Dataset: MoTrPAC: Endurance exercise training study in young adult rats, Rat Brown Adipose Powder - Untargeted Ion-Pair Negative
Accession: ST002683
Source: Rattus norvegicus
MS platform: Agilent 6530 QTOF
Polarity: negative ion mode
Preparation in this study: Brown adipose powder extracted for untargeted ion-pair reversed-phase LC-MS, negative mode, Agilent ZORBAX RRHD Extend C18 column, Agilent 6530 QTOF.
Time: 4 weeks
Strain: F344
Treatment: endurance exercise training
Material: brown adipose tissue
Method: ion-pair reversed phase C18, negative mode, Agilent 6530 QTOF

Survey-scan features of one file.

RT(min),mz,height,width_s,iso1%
6.75,466.904,2.1e3,4,-
6.75,594.932,2.0e3,10,-
6.75,363.033,1.9e3,8,-
6.75,1180.021,1.8e3,6,-
6.77,746.978,9.6e3,8,20
6.77,1108.977,8.1e3,5,35
6.77,328.996,6.7e3,9,-
6.77,936.963,5.1e3,7,28
6.77,250.973,4.9e3,6,-
6.77,822.973,4.6e3,7,-
6.77,572.952,4.6e3,7,-
6.77,400.937,4.5e3,7,-
6.77,341.006,4.5e3,8,-
6.77,1119.001,4.2e3,8,33
6.77,592.936,4.2e3,11,-
6.77,650.958,3.8e3,9,-
6.77,464.926,3.8e3,8,-
6.77,467.900,3.1e3,5,-
6.77,570.283,2.9e3,7,-
6.77,666.059,2.7e3,6,-
6.77,838.071,1.9e3,4,-
6.77,668.931,1.9e3,7,-
6.77,1191.005,1.8e3,5,-
6.79,766.948,2.0e3,8,-
6.79,534.186,1.9e3,7,-
6.80,940.973,5.2e3,9,31
6.80,752.994,5.2e3,10,-
6.80,768.960,3.2e3,9,-
6.80,504.985,3.0e3,5,-
6.80,580.981,2.7e3,14,-
6.80,946.989,2.3e3,8,-
6.80,178.885,2.2e3,10,-
6.80,596.945,1.9e3,7,-
6.82,373.024,7.2e3,6,-
6.82,502.988,6.4e3,5,-
6.82,332.970,5.4e3,4,-
6.82,506.998,5.3e3,4,-
6.82,679.010,4.6e3,4,-
6.82,524.971,4.0e3,4,-
6.82,611.045,4.0e3,7,-
6.82,401.023,3.7e3,3,-
6.82,513.015,3.5e3,4,-
6.82,393.074,2.6e3,5,-
6.82,482.103,2.5e3,5,-
6.84,379.039,8.6e3,4,-
6.84,229.070,7.3e3,5,-
6.84,395.005,6.6e3,4,-
6.84,435.023,5.2e3,4,-
6.84,130.945,4.7e3,4,-
6.84,116.929,4.5e3,4,-
6.84,217.004,4.1e3,4,-
6.84,445.049,3.9e3,4,-
6.84,367.054,3.7e3,3,-
6.84,313.003,2.7e3,4,-
6.85,536.006,2.1e3,9,-
6.90,982.019,5.3e3,7,-
6.90,987.036,3.1e3,7,-
6.90,735.000,2.8e3,4,-
6.92,1061.082,2.6e3,8,-
6.95,442.003,3.9e3,4,-
6.97,78.960,6.0e3,10,-
6.97,524.005,2.2e3,7,-
6.97,581.990,2.1e3,7,-
6.97,472.061,2.0e3,5,-
6.99,423.028,9.6e3,13,-
6.99,288.120,6.0e3,4,-
6.99,110.986,4.1e3,6,-
6.99,304.982,2.9e3,6,-
6.99,253.009,2.8e3,11,-
6.99,454.962,2.7e3,10,-
6.99,255.984,2.6e3,11,-
6.99,368.153,2.4e3,13,-
6.99,198.919,2.2e3,8,-
6.99,446.097,2.0e3,7,-
7.00,274.992,3.2e3,12,-
7.00,308.929,2.1e3,7,-
7.00,460.972,2.0e3,8,-
7.02,290.959,5.3e3,8,-
7.02,372.961,4.8e3,9,-
7.02,432.980,3.8e3,12,-
7.02,296.973,3.3e3,9,-
7.02,390.932,2.3e3,11,-
7.02,536.960,2.0e3,7,-
7.02,548.923,1.8e3,7,-
7.04,61.989,9.5e3,13,-
7.04,96.970,5.2e3,13,-
7.04,356.994,3.7e3,10,-
7.04,416.982,3.6e3,13,-
7.04,115.921,2.4e3,14,-
7.04,472.934,2.2e3,10,-
7.04,536.965,2.1e3,8,-
7.04,364.960,2.1e3,9,-
7.04,388.936,2.0e3,12,-
7.05,350.978,6.6e3,12,-
7.05,463.013,4.8e3,12,-
7.05,374.993,4.2e3,14,-
7.05,276.942,4.0e3,12,-
7.05,119.948,2.8e3,12,-
7.05,268.976,2.5e3,10,-
7.05,362.989,2.5e3,9,-
7.05,99.926,2.4e3,14,-
7.05,311.015,2.3e3,8,-
7.05,596.984,2.1e3,11,-
7.05,200.956,2.0e3,8,-
7.05,464.988,2.0e3,9,-
7.05,131.945,2.0e3,11,-
7.05,117.929,1.9e3,13,-
7.07,305.023,4.1e3,11,-
7.07,316.979,3.8e3,13,-
7.07,282.959,3.4e3,9,-
7.07,100.934,2.9e3,12,-
7.07,556.971,2.6e3,11,-
7.07,438.991,2.2e3,7,-
7.07,394.957,2.0e3,12,-
7.09,340.996,7.0e3,11,14
7.09,236.971,4.2e3,13,-
7.09,143.992,3.3e3,12,-
7.09,514.983,2.8e3,10,-
7.09,219.978,2.7e3,9,-
7.09,482.982,2.7e3,10,-
7.09,598.956,2.7e3,10,37
7.09,522.966,2.4e3,10,-
7.09,335.010,2.4e3,13,-
7.09,540.974,2.1e3,12,-
7.10,422.999,9.9e3,10,-
7.10,498.984,5.7e3,11,-
7.10,505.001,5.7e3,10,-
7.10,516.956,3.1e3,12,42
7.10,347.012,2.8e3,7,-
7.10,434.949,2.8e3,11,-
7.10,223.020,2.5e3,8,-
7.10,520.992,2.2e3,9,-
7.10,134.895,2.1e3,12,-
7.10,1051.948,2.0e3,15,-
7.12,234.976,8.6e3,13,-
7.12,398.983,5.6e3,13,-
7.12,132.924,5.3e3,13,-
7.12,358.947,4.8e3,10,-
7.12,480.986,4.6e3,11,-
7.12,387.026,4.6e3,10,-
7.12,587.004,3.2e3,7,-
7.12,580.987,3.2e3,9,-
7.12,400.977,3.2e3,13,-
7.12,474.967,3.1e3,11,-
7.12,456.997,2.7e3,10,-
7.12,469.029,2.6e3,7,-
7.12,310.202,2.3e3,10,-
7.12,334.977,2.3e3,10,-
7.12,622.975,2.3e3,9,-
7.12,218.006,1.9e3,12,-
7.12,425.973,1.9e3,6,-
7.14,229.013,3.2e3,13,-
7.14,346.297,3.2e3,50,-
7.14,176.989,2.6e3,11,-
7.14,318.974,2.1e3,10,-
7.15,747.081,9.2e3,3,28
7.15,720.052,9.0e3,4,-
7.15,722.059,4.4e3,3,-
7.15,1086.139,4.0e3,5,-
7.15,178.018,3.3e3,4,-
7.15,856.097,3.1e3,12,-
7.15,726.042,3.1e3,5,-
7.15,802.024,2.9e3,4,-
7.15,783.064,2.4e3,3,-
7.15,798.025,2.3e3,6,-
7.15,804.042,2.3e3,4,-
7.15,800.026,2.2e3,4,-
7.17,892.120,8.2e3,6,43
7.17,774.097,5.5e3,9,-
7.17,1024.123,3.3e3,9,-
7.17,832.098,3.2e3,5,-
7.17,969.185,3.1e3,10,-
7.17,613.071,2.8e3,11,-
7.17,328.937,2.0e3,9,-
7.17,864.125,2.0e3,7,-
7.17,620.053,2.0e3,9,-
7.17,902.091,1.9e3,9,-
7.17,551.046,1.8e3,9,-
7.17,796.074,1.8e3,5,-
7.20,99.118,3.7e3,4,-
7.20,468.130,2.8e3,9,-
7.20,60.319,2.2e3,4,-
7.20,99.312,1.9e3,4,-
7.22,408.012,3.1e3,8,-
7.22,60.215,2.5e3,5,-
7.22,60.268,2.3e3,5,-
7.22,69.272,2.0e3,5,-
7.24,982.151,6.6e3,9,42
7.24,559.028,2.9e3,9,-
7.24,356.060,2.2e3,7,-
7.24,960.592,1.9e3,9,85
7.25,1012.630,8.0e3,9,77
7.25,319.044,7.2e3,11,-
7.25,698.078,7.0e3,10,29
7.25,576.030,6.4e3,10,33
7.25,673.093,4.1e3,9,43
7.25,951.608,3.2e3,7,64
7.25,1064.628,2.7e3,6,58
7.25,730.088,2.0e3,7,-
7.25,196.029,2.0e3,7,-
